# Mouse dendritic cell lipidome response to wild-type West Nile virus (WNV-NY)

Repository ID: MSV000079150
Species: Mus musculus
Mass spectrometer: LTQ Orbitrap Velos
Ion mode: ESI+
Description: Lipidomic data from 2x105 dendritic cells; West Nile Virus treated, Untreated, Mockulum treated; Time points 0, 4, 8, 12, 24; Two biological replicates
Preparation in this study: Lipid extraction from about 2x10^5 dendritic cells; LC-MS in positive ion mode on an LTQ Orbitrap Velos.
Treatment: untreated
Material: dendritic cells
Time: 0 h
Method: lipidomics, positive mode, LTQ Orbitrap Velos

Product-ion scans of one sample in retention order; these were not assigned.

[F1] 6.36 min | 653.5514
168.1281:8 197.1964:9 267.2712:100 338.2507:25 369.3993:6 409.3071:10 425.2515:9 525.3306:13 541.3186:6 566.3103:8 568.2532:6 573.4385:7 581.5742:7 582.3604:7 583.5058:61 591.2109:10 593.3669:6 595.3192:15 597.2529:44 598.3885:10 609.2436:25 615.0758:6 617.5284:12 622.3594:9 625.0411:10 635.3116:31 636.3944:62 637.3676:23

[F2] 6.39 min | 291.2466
135.1079:2 139.1168:3 151.1104:10 157.1620:3 161.1920:3 175.1334:5 179.0923:7 187.0988:2 189.1911:4 193.1541:8 195.1670:3 207.1823:8 219.1315:11 221.0860:3 228.2079:8 229.2264:3 235.1453:12 238.2786:3 241.1166:2 245.2574:23 247.0859:3 255.2047:11 256.2600:8 259.0945:7 263.1841:15 272.2639:3 273.1777:100 274.2511:86

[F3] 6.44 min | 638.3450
130.1713:4 147.1184:9 149.0949:5 194.1088:5 283.2657:10 289.2346:5 290.1150:5 308.2871:5 337.0269:31 338.0294:9 393.0900:34 394.0953:27 402.4052:5 449.1311:6 460.7944:5 469.1234:10 470.1256:15 525.1826:17 526.1898:49 539.7194:5 577.6371:5 581.2477:13 582.2516:100

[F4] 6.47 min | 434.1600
147.1250:2 159.1965:1 160.0634:1 187.1167:1 215.2469:3 216.1768:4 223.0256:5 224.0663:2 244.9415:7 246.1656:3 279.1127:13 280.1719:17 321.0253:20 322.0330:11 323.0736:3 324.1218:1 336.2650:4 374.2878:2 377.0703:41 378.1133:34 387.4149:3 388.2310:18 389.2161:100 390.1780:2 402.1525:2 415.6952:1 416.3774:3 417.3311:3

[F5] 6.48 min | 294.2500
109.0658:1 109.1024:2 121.1024:1 127.1130:6 133.1025:3 137.0611:5 147.1183:1 149.1341:2 151.1133:5 161.1342:1 165.1290:2 167.1448:6 168.1400:4 179.1449:29 193.1607:2 231.2131:2 241.1980:2 249.2240:5 259.2084:7 276.2353:3 277.2191:100

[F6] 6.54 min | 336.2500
165.9836:2 169.0041:2 178.1774:3 180.1379:7 194.1275:10 195.1875:4 196.0964:2 205.0524:2 208.0296:6 234.0804:2 238.2759:2 270.0908:3 272.0975:3 273.2007:3 277.2168:3 278.3225:5 279.2068:2 280.1625:8 290.3290:4 291.1907:13 294.1519:4 301.2876:8 304.1982:8 308.3336:2 317.3683:6 318.2225:39 319.1646:20 336.2473:100

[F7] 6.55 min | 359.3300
116.0542:28 205.1190:12 229.9743:19 281.3437:11 305.1814:100 328.2046:11 335.4145:16 341.2143:75

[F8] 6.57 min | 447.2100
95.0266:3 147.1187:2 161.0741:3 165.0327:25 241.0646:8 297.1280:14 335.0840:1 353.1908:74 391.1469:33 447.2104:100

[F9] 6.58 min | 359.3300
156.1482:3 172.1355:3 202.1934:3 278.3036:7 287.2829:8 294.2126:2 295.3352:2 296.2518:49 297.2595:2 305.2075:1 313.2335:4 314.2398:100 315.1539:4 316.0830:1 324.2844:1 327.1818:3 341.1949:23 342.2333:5 343.3204:2

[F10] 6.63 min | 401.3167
109.0707:12 163.1912:13 183.1514:16 199.1864:18 200.2217:18 201.1853:16 202.2486:16 255.0934:14 269.2906:11 296.2881:23 299.1861:21 300.3141:36 301.2582:59 313.8120:41 338.3538:16 339.7107:16 341.1463:26 343.2549:11 345.1485:23 355.3630:26 356.3247:100 357.9389:13 369.1920:63 371.1835:25 383.2132:85 384.3358:20 384.9876:15 395.7971:12

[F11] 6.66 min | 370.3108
195.0954:15 213.0580:9 237.0125:7 242.2431:7 244.1857:7 254.0541:7 280.7650:8 289.2454:10 294.2615:43 295.0703:19 297.3314:7 307.3588:20 310.2556:19 311.1303:15 312.2566:29 320.1524:7 324.1989:16 325.2822:100 328.1494:6 329.0492:65 332.2466:10 334.3504:12 335.1826:9 336.0277:12 338.1997:6 352.2538:99 353.2891:62 361.4098:7

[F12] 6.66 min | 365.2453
179.1298:2 220.1331:11 234.1488:19 264.1594:2 318.2434:100 334.2385:23

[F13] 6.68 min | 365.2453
220.1296:8 234.1625:12 265.1796:2 318.2794:100 319.1460:2 334.2612:83 335.0941:2 347.2206:1

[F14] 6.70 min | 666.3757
215.1450:2 223.0543:3 271.2080:8 279.1172:8 335.1801:11 433.1584:5 453.1278:6 509.1899:41 565.2531:16 621.3160:100

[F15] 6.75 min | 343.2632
95.0864:57 98.0990:41 109.1023:90 135.1175:49 144.0170:40 182.1185:73 220.0951:36 223.0545:61 240.2308:59 286.6844:48 313.0062:100 325.0453:53 325.2197:88 328.8698:46 337.8510:46

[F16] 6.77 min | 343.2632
153.1451:5 178.1292:7 180.1945:8 182.1066:6 188.1847:6 195.1810:87 208.1430:32 209.2455:15 213.0898:6 225.2177:7 240.2504:6 243.0723:45 259.0772:4 271.2992:7 277.2936:4 281.2874:6 287.0579:9 289.1498:7 294.3226:58 297.3063:8 298.2271:14 302.1545:13 307.2676:12 308.2385:4 311.1911:17 313.1531:16 325.3020:100 326.2677:10

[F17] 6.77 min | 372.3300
92.0273:8 94.0244:7 108.9836:5 113.9695:6 116.0546:7 131.0814:6 195.0378:23 196.0408:26 212.2063:5 224.1374:5 286.0128:7 326.8109:5 336.2538:100 341.7271:5 356.0749:9

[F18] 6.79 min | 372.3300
92.0664:7 121.0275:7 128.9835:12 130.1376:7 136.0795:5 147.0640:6 242.2342:13 259.2521:16 260.2398:37 289.1664:8 291.1551:5 309.1858:31 312.3690:9 313.1699:11 317.2322:7 323.1675:9 325.2919:13 327.1680:83 329.1362:8 330.0285:10 336.1738:100 337.2110:12 340.0168:11 341.0804:8 354.2553:37 355.1651:83 356.1121:91 357.1430:6

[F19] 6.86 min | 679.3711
308.3097:36 350.1976:55 352.3685:69 368.2815:21 403.2449:30 424.3211:24 452.1973:21 485.3468:21 507.1606:27 523.1976:41 546.5132:26 550.6700:33 552.4855:35 558.6159:25 579.3375:33 596.3594:23 605.3488:44 620.1796:26 623.3245:22 632.4289:46 634.5130:45 635.4670:42 637.9856:27 647.7062:37 661.4392:100 662.2707:91 669.8620:31 671.0986:33

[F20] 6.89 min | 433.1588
159.0547:2 187.1929:2 215.1105:8 223.0765:7 227.0622:2 245.0406:13 271.3276:3 279.1173:28 280.0521:1 321.0083:32 323.0835:2 335.2693:10 377.1106:80 378.1347:3 387.2036:27 388.2265:100 388.9289:6 415.2387:4

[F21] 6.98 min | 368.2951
168.1977:5 180.8819:10 182.0743:5 194.0429:5 196.1582:8 198.0923:8 224.1227:6 231.2014:6 241.1938:5 267.0785:9 268.0175:6 293.2201:11 295.1078:5 305.1546:25 308.1651:13 310.2187:23 311.0692:6 323.2254:34 325.2013:6 326.2482:6 327.1668:39 332.2202:27 333.3795:24 336.2336:17 337.3159:8 340.1116:7 350.1183:100 351.2069:76

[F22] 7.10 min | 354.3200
94.9935:5 103.0763:100 126.0817:5 272.0347:5 285.0123:78 297.1308:6 298.1322:8 321.8591:5 322.1735:6 342.1597:5

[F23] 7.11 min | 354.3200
103.0511:100 168.1338:4 175.0953:25 206.1086:4 215.0627:4 239.1962:5 252.1741:5 266.1783:12 266.9996:46 269.0369:4 280.2187:5 285.0685:12 291.0794:6 294.2285:8 295.3124:4 297.1562:7 298.1004:69 299.2222:12 309.2448:25 310.0818:5 316.0504:4 318.2632:9 322.1967:31 323.3352:4 326.1945:9 336.2227:69 337.2325:72 339.1228:10

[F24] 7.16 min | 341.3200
142.1761:7 147.0127:2 170.0503:1 195.1153:5 215.0379:1 223.1872:1 251.1929:2 269.1714:100 270.1127:3 271.0610:2 277.0913:2 278.1967:15 281.1783:2 285.0663:8 287.1590:6 293.2545:1 294.2712:3 295.3076:2 296.3134:5 299.2495:3 305.3221:5 309.2263:6 310.2381:2 312.2928:1 323.2380:82 324.0730:12 325.0023:2 333.3012:2

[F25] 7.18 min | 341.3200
147.0869:2 183.1339:2 195.1730:3 211.2322:1 229.1669:2 251.2349:4 267.1877:1 269.2074:100 270.1707:1 277.2150:2 278.2236:20 281.2609:3 285.2399:4 287.3451:4 295.3244:3 296.2415:3 299.2135:1 305.2039:4 306.2082:2 309.2186:6 310.2888:2 323.2458:78 324.2255:7 325.0588:3

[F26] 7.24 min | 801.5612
203.1360:7 219.1226:100 504.1837:1 559.6484:1 560.3402:3 716.1251:1 727.4800:1 728.3234:10 757.2803:1 782.5380:3 783.9371:14 784.6508:17

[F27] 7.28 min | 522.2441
108.0454:1 114.0406:1 165.0329:7 166.2095:1 194.0597:5 231.0786:2 321.0331:1 331.1343:11 339.0415:3 369.1882:1 370.1886:2 377.0944:25 387.1971:18 395.1054:89 403.1513:1 424.1317:10 433.1581:43 437.1520:2 451.1687:100 457.0851:1 480.1947:24 485.1770:1

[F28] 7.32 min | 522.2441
424.0958:2 431.4829:1 437.1271:1 449.5425:2 451.2989:7 462.0650:1 465.3295:1 466.1466:11 477.5526:2 480.1740:100 481.2217:4 490.1749:1 493.1512:79 493.9395:4 503.5424:3 504.3261:5 505.2659:7 513.1107:2 513.8742:3

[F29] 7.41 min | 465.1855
331.1204:4 369.2725:1 377.1449:3 387.1679:63 387.8499:3 409.1160:20 433.1548:100 434.1306:2 436.1744:2 447.2631:2 448.3617:5

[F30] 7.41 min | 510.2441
223.0540:5 224.0574:2 254.2508:1 282.2825:1 331.1338:37 369.1861:7 377.0952:17 387.1969:74 409.1215:20 433.1583:100 447.1746:2 453.1299:2 454.1295:3 465.1848:91

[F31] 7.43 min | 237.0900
116.9692:100 121.1023:1 127.0766:1 134.9799:13 152.9907:4 153.0927:4 159.0168:1 191.1455:1 195.0381:70 209.1555:2 219.1402:4 219.2127:1

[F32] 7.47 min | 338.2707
170.1639:5 178.9677:4 197.2012:4 201.1242:5 212.2269:5 225.0869:4 226.2500:7 239.0496:10 247.1662:5 267.2570:7 273.2209:5 274.1728:7 278.1418:12 279.1828:5 291.3102:7 293.3093:77 295.1538:4 296.1461:5 297.0126:8 301.1607:5 302.3345:8 303.3361:26 304.2122:9 306.1126:11 308.3556:4 320.1761:100 321.1775:63 328.7518:4

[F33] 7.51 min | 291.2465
92.9844:2 128.9969:6 135.1248:3 153.1483:3 157.1168:5 161.1543:6 173.0042:3 177.2283:4 179.1624:18 181.1213:5 191.1711:3 195.2384:3 202.1772:2 204.0678:2 217.1175:4 227.2532:3 231.1874:12 235.1817:4 243.2578:7 245.1652:11 247.2741:3 249.1537:3 255.2318:13 256.1751:4 259.1602:14 262.3017:5 273.2725:100 274.2662:41

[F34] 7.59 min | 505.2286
215.0801:9 224.1907:7 241.1260:8 281.0308:5 283.0439:8 318.2110:20 331.2014:5 344.7331:4 348.3268:4 366.2818:10 385.1917:5 411.1732:17 431.2219:14 438.3705:4 442.1410:7 447.2492:21 452.3678:5 457.4325:11 459.3844:7 469.4496:7 470.4023:6 472.3755:11 479.2233:5 485.1894:12 486.4569:22 487.4090:100 488.3599:34 495.8511:11

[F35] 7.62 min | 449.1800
195.8627:3 239.9502:3 261.2048:2 269.1381:2 272.2329:2 272.2962:2 283.1432:2 329.0948:7 330.1038:12 330.4043:3 336.0530:5 337.0529:6 337.2983:3 346.0985:9 357.0913:12 358.0970:7 359.1059:12 361.1220:23 362.1298:16 373.1204:8 385.0819:4 389.1172:43 391.1025:6 392.1139:31 393.1167:100 405.7073:2 417.1120:36 432.7412:3

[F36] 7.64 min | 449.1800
391.1719:22 392.1546:100 393.1171:68

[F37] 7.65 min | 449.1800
391.2109:23 392.1559:100 393.1027:60 393.7313:3

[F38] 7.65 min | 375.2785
95.0862:22 106.8979:15 108.0455:20 109.1018:27 148.9651:20 153.0905:20 187.1496:41 189.1648:35 195.0825:27 213.1487:17 235.1722:19 259.1742:16 263.0495:24 267.9922:16 285.7069:15 311.2404:92 315.2343:45 319.1125:68 329.2502:98 343.2037:35 357.2453:100 357.2929:84 370.0371:17

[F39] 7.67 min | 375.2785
144.0615:10 152.1448:2 153.0259:3 155.1364:4 167.1181:3 170.0905:16 172.0315:20 173.2064:3 189.2000:4 259.1044:3 287.2525:2 289.9727:4 294.2108:4 295.1700:2 303.1599:4 307.1344:2 311.2524:17 315.2057:15 317.1898:2 319.1763:10 329.2770:20 330.2125:35 331.2409:5 339.1850:11 343.2470:6 357.2223:100 358.2596:12 359.1974:5

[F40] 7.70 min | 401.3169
191.2081:8 211.1733:11 229.1374:12 283.1687:18 300.2292:16 301.2043:36 302.0445:11 314.1840:53 316.0666:8 325.1188:19 327.2433:26 337.0548:10 338.2631:25 341.0846:12 342.1362:14 343.4242:8 345.0771:12 355.2611:28 356.2581:20 357.8105:9 360.1992:12 369.1131:33 373.1697:11 383.2989:100 384.2019:29 392.2552:13 393.2641:18 397.3593:13

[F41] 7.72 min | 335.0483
141.1326:6 149.1093:14 161.0917:19 175.1850:8 195.1411:13 205.1259:22 223.1833:18 227.0943:9 229.2063:10 239.1682:8 241.0075:21 243.1367:11 251.2456:6 253.0925:6 261.1953:5 263.1406:16 271.3312:22 275.2855:4 279.1769:30 289.3087:13 291.2411:4 293.2280:11 299.2711:8 303.2040:55 305.2906:8 307.3785:5 317.2084:100 318.3221:23

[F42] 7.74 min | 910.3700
305.1267:38 311.3728:100 357.1861:89 462.2180:22 477.1996:31 565.3367:61 595.2468:30 762.9407:35 824.9164:32 825.5239:68 850.7382:62 865.7537:66 866.4009:42 891.7451:39 892.5532:97

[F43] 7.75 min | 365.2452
165.1140:5 206.1172:2 207.1124:2 208.1328:1 220.1330:17 221.1283:4 222.1361:2 239.1391:20 250.1438:7 251.1387:1 252.1596:4 318.2434:100 334.2384:28 365.2446:13

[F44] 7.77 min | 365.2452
165.1721:1 194.1343:1 195.0712:3 207.1196:1 220.0670:9 239.1083:25 250.1862:1 252.1315:2 318.2237:88 318.8723:5 334.2239:100 335.1201:2

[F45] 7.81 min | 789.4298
184.2364:16 278.2726:19 279.2589:8 296.2257:24 325.3383:10 343.3546:33 363.3110:9 413.3888:12 459.7676:9 495.1534:12 583.2188:9 586.2302:18 604.6611:15 663.6577:8 704.4031:15 705.1313:7 731.1658:8 741.9867:27 745.0630:12 746.9869:10 754.0076:16 754.8085:12 755.4563:11 759.2122:20 762.1093:12 768.6075:29 771.5250:100 772.6040:9

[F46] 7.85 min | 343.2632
110.0772:3 122.0672:2 152.0111:4 164.1110:12 166.0992:4 169.1102:3 181.0569:100 186.0745:41 194.0451:16 195.1593:5 211.0865:9 212.1801:5 243.0727:9 269.1307:3 270.1386:6 271.2741:8 277.2241:8 278.2926:3 287.1348:2 289.2831:4 290.1917:17 294.2219:70 295.2135:13 297.2069:2 307.3437:5 311.0942:3 325.2145:71 326.1590:9

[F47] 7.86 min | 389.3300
167.8655:6 170.8053:6 173.7845:6 244.2169:11 251.0407:6 251.1083:6 262.2277:20 279.2562:16 294.0848:5 294.0935:5 317.1365:10 325.2519:6 332.1390:34 333.1399:100 335.6636:6 341.1679:6 343.2665:27

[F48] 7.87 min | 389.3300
278.2724:12 279.2627:59 280.1163:1 294.2957:1 296.3046:7 297.2915:39 325.3627:1 326.3695:4 332.1674:3 333.1648:9 343.2585:36 344.2787:100 345.0995:2 371.3107:4 372.3405:1

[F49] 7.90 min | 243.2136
107.1348:5 119.1092:4 121.1273:16 131.1340:24 133.0926:10 145.0571:35 147.9411:2 159.1137:70 159.9037:1 161.1015:50 161.9211:3 172.2104:2 173.1920:100 175.1806:29 183.1196:4 187.1919:96 189.1814:4 194.1613:1 195.2202:1 197.9091:7 199.1512:6 201.1629:29 209.0294:1 211.2181:3 215.1906:46 215.9072:2 225.1850:16 226.1936:9

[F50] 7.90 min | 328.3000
98.9853:100 114.8382:15 116.0539:23 116.1003:13 122.1645:16 195.1394:19 272.0981:13 296.1307:35

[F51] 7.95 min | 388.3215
95.0860:5 96.1289:3 109.1027:4 123.1182:3 142.1252:3 163.1490:4 170.1544:3 175.0167:9 176.0200:5 231.0780:4 232.0820:7 233.2298:4 243.2130:9 261.2235:26 276.0728:6 278.2508:14 279.2337:16 296.2613:4 328.1973:3 331.1334:28 332.1367:100
